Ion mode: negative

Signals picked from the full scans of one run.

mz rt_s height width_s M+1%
183.016 667 1.3e1 4 -
146.940 668 1.7e1 3 -
117.932 668 3.8e1 19 -
143.994 668 9.1e0 3 -
113.925 669 8.1e0 3 -
162.984 669 1.7e1 16 -
187.852 669 9.8e0 4 -
197.862 669 7.1e0 4 -
172.866 670 1.3e1 3 -
103.920 670 1.2e1 5 -
175.867 671 6.4e0 3 -
171.937 671 6.1e0 4 -
200.851 671 5.7e0 3 -
144.923 673 3.4e1 6 -
118.998 673 1.5e1 4 -
217.861 673 1.3e1 4 -
127.934 673 9.1e0 8 -
187.989 674 9.1e0 3 -
125.874 674 6.1e0 5 -
114.938 674 2.3e1 9 -
297.149 674 1.6e1 4 -
485.281 674 1.3e1 6 -
137.009 675 3.9e1 19 -
265.151 675 1.1e1 4 -
190.928 675 1.2e1 4 -
134.893 675 1.2e1 6 -
145.929 676 3.0e1 7 -
103.924 676 1.5e1 6 -
112.983 676 1.3e1 5 -
163.901 676 5.1e0 11 -
117.931 677 3.5e1 4 -
173.872 677 1.9e1 4 -
501.127 677 5.1e0 5 -
146.938 678 1.7e1 6 -
190.931 678 9.1e0 5 -
114.936 679 1.6e1 5 -
176.862 679 6.1e0 5 -
102.950 680 2.9e1 22 -
134.993 680 1.2e1 8 -
707.472 680 8.1e0 4 -
129.935 680 5.1e0 4 -
125.930 681 4.2e1 39 -
134.898 681 1.6e1 9 -
118.017 682 5.1e0 4 -
178.978 683 1.5e1 10 -
118.994 683 1.1e1 11 -
144.922 683 3.0e1 5 -
476.192 683 7.1e0 5 -
111.935 683 6.1e0 4 -
118.926 684 1.2e1 5 -
162.933 684 6.1e0 4 -
297.160 685 2.5e1 9 -
162.986 685 2.1e1 8 -
112.984 685 1.3e1 9 -
103.921 685 1.2e1 7 -
137.011 687 3.2e1 14 -
476.184 687 7.1e0 4 -
113.927 688 1.0e1 5 -
198.866 688 7.9e0 6 -
145.932 689 1.6e1 11 -
172.869 689 1.2e1 5 -
183.014 689 1.0e1 6 -
187.979 689 8.1e0 8 -
707.446 690 1.0e1 4 -
183.021 690 9.3e0 5 -
112.989 690 9.1e0 5 -
114.937 690 2.1e1 27 -
199.854 691 2.1e1 9 -
174.870 691 1.2e1 3 -
270.865 691 8.1e0 6 -
125.873 691 7.1e0 5 -
274.798 691 5.1e0 3 -
173.872 692 1.7e1 10 -
162.985 692 1.5e1 3 -
171.879 692 9.1e0 4 -
134.992 694 1.4e1 6 -
144.925 694 3.9e1 25 -
477.201 694 5.7e0 9 -
172.875 695 1.6e1 3 -
118.931 696 1.3e1 3 -
117.930 696 3.8e1 21 -
145.929 696 1.9e1 5 -
101.935 697 1.6e1 3 -
183.018 697 1.4e1 10 -
173.931 697 7.1e0 3 -
104.929 697 6.1e0 5 -
126.933 698 9.7e0 4 -
103.925 698 1.3e1 5 -
190.930 698 1.2e1 2 -
707.478 698 1.2e1 4 -
110.951 698 5.1e0 5 -
134.898 699 1.4e1 9 -
162.984 699 1.3e1 4 -
707.460 699 1.0e1 6 -
681.426 699 8.1e0 5 -
198.870 699 7.7e0 4 -
297.151 699 2.0e1 5 -
143.984 700 7.1e0 6 -
297.156 701 2.8e1 12 -
103.920 702 1.1e1 5 -
267.151 702 6.6e0 4 -
743.491 703 6.1e0 2 -
705.457 703 1.2e1 13 -
173.874 704 1.4e1 10 -
161.912 704 5.1e0 5 -
457.789 704 5.1e0 6 -
117.931 705 3.6e1 18 -
134.992 705 1.0e1 5 -
137.012 706 2.9e1 11 -
199.855 706 2.2e1 6 -
112.986 706 1.7e1 3 -
102.950 707 3.1e1 26 -
111.937 707 6.1e0 4 -
135.896 707 7.1e0 4 -
485.288 708 1.9e1 7 -
162.983 708 1.4e1 7 -
135.902 708 8.1e0 6 -
126.938 709 1.3e1 2 -
216.853 709 9.6e0 6 -
477.204 709 7.6e0 4 -
232.824 709 5.1e0 3 -
265.151 709 5.8e1 3 -
200.860 709 1.6e1 5 -
217.860 709 8.1e0 5 -
171.866 709 5.9e0 4 -
707.472 710 1.6e1 6 -
154.937 710 5.1e0 4 -
171.935 711 8.1e0 4 -
127.933 711 6.8e0 4 -
142.945 711 5.1e0 2 -
137.013 711 3.4e1 10 -
743.474 711 9.1e0 5 -
172.865 712 1.8e1 6 -
297.151 712 1.7e1 3 -
190.924 712 1.1e1 2 -
101.950 712 1.1e1 9 -
505.248 712 1.1e1 9 -
162.987 714 1.8e1 3 -
174.873 714 1.8e1 6 -
134.896 715 1.6e1 11 -
235.927 715 6.1e0 4 -
200.863 715 1.3e1 5 -
134.992 715 1.2e1 5 -
685.493 718 1.5e1 4 -
103.923 718 1.5e1 6 -
102.947 718 2.5e1 7 -
187.851 718 7.1e0 3 -
137.010 719 3.8e1 43 -
144.927 719 3.8e1 12 -
199.852 719 1.8e1 4 -
113.927 719 7.6e0 6 -
176.860 720 1.1e1 4 -
201.866 720 5.9e0 7 -
114.939 721 2.3e1 4 -
162.986 721 1.9e1 4 -
168.992 721 6.7e0 7 -
134.990 721 1.9e1 5 -
485.279 722 2.2e1 5 -
134.895 722 1.6e1 3 -
173.873 723 1.4e1 3 -
199.851 723 1.9e1 3 -
178.979 723 1.8e1 4 -
272.795 724 1.5e1 4 -
112.986 725 1.1e1 18 -
187.987 725 9.1e0 4 -
173.933 725 7.1e0 5 -
118.930 725 1.3e1 10 -
200.862 725 1.0e1 5 -
190.924 726 7.1e0 7 -
101.935 726 1.7e1 7 -
114.936 726 1.6e1 4 -
126.936 727 1.3e1 2 -
113.930 727 9.3e0 4 -
486.290 728 9.1e0 4 -
114.940 728 1.8e1 4 -
171.871 728 6.1e0 2 -
117.929 729 3.4e1 15 -
476.179 729 7.1e0 3 -
178.982 729 8.1e0 4 -
168.988 729 5.1e0 5 -
685.493 730 1.4e1 8 -
199.855 730 1.8e1 6 -
216.857 730 1.6e1 9 -
183.014 730 1.5e1 5 -
109.943 730 5.1e0 7 -
485.278 731 2.4e1 8 -
200.854 731 1.2e1 4 -
104.932 731 8.1e0 4 -
127.928 731 7.8e0 6 -
272.799 731 1.2e1 9 -
178.976 731 1.0e1 5 -
126.939 731 6.7e0 5 -
118.017 731 6.1e0 6 -
217.859 731 5.7e0 5 -
311.167 732 2.2e1 4 -
145.933 733 1.6e1 5 -
113.927 733 8.1e0 7 -
171.939 733 8.1e0 7 -
143.990 733 7.0e0 4 -
103.920 734 1.3e1 6 -
